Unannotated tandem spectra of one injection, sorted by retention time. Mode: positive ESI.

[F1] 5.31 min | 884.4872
| Mass | rel_int [%] |
| :-: | :-: |
| 147.042 | 1 |
| 866.471 | 1 |
| 880.485 | 1 |
| 881.495 | 1 |
| 882.482 | 1 |
| 884.488 | 100 |

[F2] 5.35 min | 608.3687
| Mass | rel_int [%] |
| :-: | :-: |
| 86.096 | 26 |
| 110.070 | 25 |
| 156.075 | 100 |
| 227.136 | 71 |
| 228.139 | 12 |
| 269.158 | 48 |
| 270.161 | 14 |
| 312.224 | 21 |
| 340.219 | 44 |
| 608.369 | 43 |

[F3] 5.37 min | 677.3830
| Mass | rel_int [%] |
| :-: | :-: |
| 136.074 | 57 |
| 141.101 | 57 |
| 169.097 | 100 |
| 261.121 | 48 |
| 332.158 | 47 |
| 344.158 | 45 |
| 362.169 | 56 |
| 415.195 | 48 |
| 433.205 | 52 |
| 677.384 | 67 |

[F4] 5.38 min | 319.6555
| Mass | rel_int [%] |
| :-: | :-: |
| 120.083 | 11 |
| 123.044 | 100 |
| 124.047 | 14 |
| 137.058 | 9 |
| 165.055 | 19 |
| 183.114 | 9 |
| 222.112 | 48 |
| 228.144 | 6 |
| 236.126 | 12 |
| 293.182 | 7 |

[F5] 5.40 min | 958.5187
| Mass | rel_int [%] |
| :-: | :-: |
| 197.092 | 14 |
| 215.101 | 17 |
| 268.129 | 23 |
| 286.138 | 23 |
| 369.172 | 14 |
| 387.185 | 20 |
| 452.214 | 19 |
| 470.226 | 45 |
| 583.304 | 17 |
| 958.517 | 100 |

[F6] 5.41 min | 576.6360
| Mass | rel_int [%] |
| :-: | :-: |
| 86.096 | 65 |
| 129.101 | 97 |
| 136.075 | 96 |
| 159.098 | 62 |
| 175.119 | 100 |
| 199.103 | 70 |
| 201.119 | 63 |
| 207.111 | 78 |
| 227.099 | 83 |
| 574.374 | 89 |

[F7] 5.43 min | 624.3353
| Mass | rel_int [%] |
| :-: | :-: |
| 393.968 | 5 |
| 413.976 | 3 |
| 415.970 | 3 |
| 455.985 | 4 |
| 475.992 | 4 |
| 477.985 | 6 |
| 540.002 | 16 |
| 541.006 | 3 |
| 558.013 | 6 |
| 622.025 | 100 |

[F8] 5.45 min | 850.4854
| Mass | rel_int [%] |
| :-: | :-: |
| 129.099 | 1 |
| 147.042 | 1 |
| 147.077 | 1 |
| 185.096 | 1 |
| 214.118 | 1 |
| 226.122 | 1 |
| 318.061 | 1 |
| 326.177 | 1 |
| 354.171 | 1 |
| 850.485 | 100 |

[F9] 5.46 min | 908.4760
| Mass | rel_int [%] |
| :-: | :-: |
| 129.101 | 38 |
| 147.042 | 31 |
| 215.137 | 20 |
| 226.151 | 95 |
| 243.130 | 13 |
| 289.100 | 13 |
| 325.113 | 13 |
| 870.788 | 15 |
| 902.475 | 16 |
| 908.472 | 100 |

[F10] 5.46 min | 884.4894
| Mass | rel_int [%] |
| :-: | :-: |
| 129.055 | 15 |
| 129.102 | 10 |
| 147.064 | 8 |
| 213.164 | 6 |
| 380.328 | 11 |
| 398.335 | 12 |
| 416.348 | 7 |
| 870.511 | 34 |
| 882.474 | 100 |
| 884.486 | 91 |

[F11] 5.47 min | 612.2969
| Mass | rel_int [%] |
| :-: | :-: |
| 84.083 | 8 |
| 120.079 | 12 |
| 129.101 | 21 |
| 197.091 | 8 |
| 214.118 | 13 |
| 230.074 | 11 |
| 263.101 | 8 |
| 263.138 | 100 |
| 264.140 | 20 |
| 329.144 | 13 |

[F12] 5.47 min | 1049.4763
| Mass | rel_int [%] |
| :-: | :-: |
| 159.089 | 4 |
| 205.093 | 3 |
| 273.123 | 5 |
| 293.099 | 3 |
| 429.296 | 8 |
| 430.302 | 3 |
| 661.302 | 3 |
| 885.481 | 3 |
| 1047.542 | 3 |
| 1049.475 | 100 |

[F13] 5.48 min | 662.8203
| Mass | rel_int [%] |
| :-: | :-: |
| 120.080 | 7 |
| 129.102 | 11 |
| 173.127 | 45 |
| 201.122 | 14 |
| 230.075 | 10 |
| 263.137 | 100 |
| 264.141 | 19 |
| 359.115 | 6 |
| 559.232 | 5 |
| 602.236 | 6 |

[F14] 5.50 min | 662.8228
| Mass | rel_int [%] |
| :-: | :-: |
| 120.078 | 14 |
| 129.102 | 13 |
| 173.128 | 42 |
| 174.131 | 9 |
| 201.123 | 15 |
| 230.076 | 11 |
| 263.139 | 100 |
| 264.142 | 23 |
| 359.119 | 7 |
| 602.245 | 7 |

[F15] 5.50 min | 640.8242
| Mass | rel_int [%] |
| :-: | :-: |
| 104.052 | 48 |
| 110.071 | 58 |
| 129.102 | 90 |
| 141.102 | 39 |
| 146.063 | 67 |
| 174.058 | 91 |
| 186.087 | 87 |
| 200.139 | 87 |
| 288.100 | 100 |
| 334.174 | 34 |

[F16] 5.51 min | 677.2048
| Mass | rel_int [%] |
| :-: | :-: |
| 84.045 | 8 |
| 129.101 | 14 |
| 136.075 | 8 |
| 147.043 | 100 |
| 148.046 | 8 |
| 169.135 | 9 |
| 199.106 | 8 |
| 227.103 | 10 |
| 293.101 | 30 |
| 294.102 | 9 |

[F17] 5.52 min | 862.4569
| Mass | rel_int [%] |
| :-: | :-: |
| 129.102 | 2 |
| 136.078 | 2 |
| 147.043 | 3 |
| 185.164 | 2 |
| 204.089 | 1 |
| 211.142 | 2 |
| 215.133 | 1 |
| 226.128 | 1 |
| 317.072 | 2 |
| 862.456 | 100 |

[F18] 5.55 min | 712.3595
| Mass | rel_int [%] |
| :-: | :-: |
| 86.096 | 6 |
| 129.102 | 6 |
| 169.132 | 5 |
| 173.127 | 11 |
| 183.112 | 7 |
| 201.123 | 11 |
| 230.076 | 5 |
| 263.139 | 100 |
| 264.141 | 15 |
| 602.242 | 5 |

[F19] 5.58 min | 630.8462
| Mass | rel_int [%] |
| :-: | :-: |
| 120.079 | 72 |
| 129.103 | 53 |
| 166.086 | 100 |
| 185.164 | 34 |
| 201.123 | 52 |
| 253.118 | 99 |
| 254.120 | 32 |
| 326.170 | 55 |
| 448.247 | 35 |
| 570.321 | 42 |

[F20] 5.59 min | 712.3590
| Mass | rel_int [%] |
| :-: | :-: |
| 110.073 | 36 |
| 129.101 | 36 |
| 136.075 | 24 |
| 201.125 | 31 |
| 211.145 | 24 |
| 263.138 | 100 |
| 264.141 | 24 |
| 363.703 | 24 |
| 377.703 | 31 |
| 378.204 | 23 |

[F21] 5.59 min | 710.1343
| Mass | rel_int [%] |
| :-: | :-: |
| 120.082 | 31 |
| 129.103 | 44 |
| 183.149 | 53 |
| 197.128 | 37 |
| 201.121 | 31 |
| 211.145 | 26 |
| 263.138 | 100 |
| 371.149 | 25 |
| 472.202 | 25 |
| 490.784 | 29 |

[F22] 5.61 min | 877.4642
| Mass | rel_int [%] |
| :-: | :-: |
| 129.102 | 44 |
| 131.087 | 47 |
| 136.075 | 42 |
| 169.097 | 49 |
| 233.128 | 45 |
| 305.180 | 42 |
| 362.176 | 60 |
| 546.279 | 42 |
| 642.323 | 46 |
| 877.470 | 100 |

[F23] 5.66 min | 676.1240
| Mass | rel_int [%] |
| :-: | :-: |
| 86.097 | 22 |
| 129.101 | 15 |
| 136.075 | 53 |
| 185.164 | 79 |
| 199.107 | 55 |
| 201.122 | 18 |
| 213.159 | 89 |
| 227.102 | 100 |
| 228.105 | 13 |
| 326.170 | 25 |

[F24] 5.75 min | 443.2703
| Mass | rel_int [%] |
| :-: | :-: |
| 85.030 | 4 |
| 98.097 | 1 |
| 129.054 | 3 |
| 147.065 | 1 |
| 398.342 | 100 |
| 399.345 | 30 |
| 400.348 | 4 |

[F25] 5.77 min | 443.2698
| Mass | rel_int [%] |
| :-: | :-: |
| 85.028 | 3 |
| 92.046 | 1 |
| 98.097 | 2 |
| 129.054 | 3 |
| 396.326 | 1 |
| 398.342 | 100 |
| 399.345 | 30 |
| 400.350 | 5 |

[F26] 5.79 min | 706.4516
| Mass | rel_int [%] |
| :-: | :-: |
| 704.432 | 1 |
| 706.451 | 100 |

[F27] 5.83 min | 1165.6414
| Mass | rel_int [%] |
| :-: | :-: |
| 86.039 | 3 |
| 116.087 | 3 |
| 325.109 | 3 |
| 774.791 | 3 |
| 852.509 | 100 |
| 853.512 | 64 |
| 854.514 | 18 |
| 855.523 | 3 |
| 1079.615 | 3 |
| 1161.606 | 3 |

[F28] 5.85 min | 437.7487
| Mass | rel_int [%] |
| :-: | :-: |
| 83.049 | 4 |
| 85.029 | 8 |
| 98.097 | 3 |
| 111.043 | 4 |
| 129.054 | 13 |
| 380.326 | 5 |
| 398.341 | 100 |
| 399.345 | 34 |
| 400.347 | 9 |
| 437.745 | 6 |

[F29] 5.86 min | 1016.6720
| Mass | rel_int [%] |
| :-: | :-: |
| 130.063 | 45 |
| 159.091 | 100 |
| 175.105 | 53 |
| 183.149 | 42 |
| 187.072 | 30 |
| 298.103 | 65 |
| 367.125 | 61 |
| 413.127 | 67 |
| 510.183 | 30 |
| 1016.674 | 44 |

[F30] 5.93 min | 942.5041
| Mass | rel_int [%] |
| :-: | :-: |
| 120.080 | 11 |
| 129.102 | 31 |
| 173.128 | 14 |
| 201.122 | 17 |
| 218.150 | 29 |
| 245.128 | 15 |
| 344.196 | 16 |
| 478.301 | 10 |
| 821.493 | 16 |
| 942.502 | 100 |

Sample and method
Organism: Solanum tuberosum
Instrument: maXis Impact
This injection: material: potato tuber; strain: Purple Majesty; treatment: Baked; method: C18 reversed-phase, positive polarity, maXis Impact; flesh color: Purple
Data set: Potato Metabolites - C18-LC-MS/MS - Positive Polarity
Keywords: Potato metabolites
